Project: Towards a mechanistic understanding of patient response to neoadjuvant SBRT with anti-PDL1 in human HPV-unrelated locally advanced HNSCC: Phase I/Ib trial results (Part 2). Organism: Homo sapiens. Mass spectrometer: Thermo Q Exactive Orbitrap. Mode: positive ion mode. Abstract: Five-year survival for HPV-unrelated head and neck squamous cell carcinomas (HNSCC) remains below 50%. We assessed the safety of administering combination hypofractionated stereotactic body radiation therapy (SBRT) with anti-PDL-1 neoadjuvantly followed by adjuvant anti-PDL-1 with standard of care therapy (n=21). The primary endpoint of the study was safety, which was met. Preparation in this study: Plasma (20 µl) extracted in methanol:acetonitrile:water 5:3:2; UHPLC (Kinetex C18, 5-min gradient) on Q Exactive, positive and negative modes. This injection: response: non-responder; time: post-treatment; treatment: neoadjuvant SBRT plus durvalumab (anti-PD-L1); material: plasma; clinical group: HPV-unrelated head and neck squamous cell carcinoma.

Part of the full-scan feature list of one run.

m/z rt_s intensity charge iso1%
533.985 53 4.1e4 - -
696.018 53 8.7e4 1 45
142.967 53 6.4e4 - -
226.128 53 5.3e4 - -
189.980 53 5.2e4 - -
125.096 53 4.3e4 - -
127.964 53 4.2e4 - -
230.982 53 4.0e4 - -
188.075 53 3.9e4 - -
162.076 53 3.9e4 - -
100.087 53 4.0e4 - -
126.055 53 3.5e4 - -
188.070 53 3.5e4 - -
127.123 54 6.1e4 - -
117.066 54 3.7e4 - -
87.080 54 5.3e4 - -
195.930 54 4.1e4 - -
363.036 55 2.4e5 - -
88.039 55 1.4e5 - -
98.060 55 7.9e4 - -
691.010 55 7.1e4 - -
630.107 55 5.5e4 - -
336.018 55 4.8e4 - -
223.096 55 4.7e4 - -
700.021 55 4.5e4 - -
183.101 55 4.4e4 - -
417.962 55 4.1e4 - -
169.097 55 1.3e5 - -
201.972 55 4.8e4 - -
69.070 55 4.3e4 - -
312.020 55 4.0e4 - -
181.122 55 3.6e4 - -
465.968 55 3.4e4 - -
85.065 55 6.4e4 - -
138.980 55 4.7e4 - -
70.065 56 7.3e4 - -
112.519 56 1.7e5 - -
100.014 56 1.6e5 - -
161.128 56 4.3e4 - -
190.987 56 3.4e4 - -
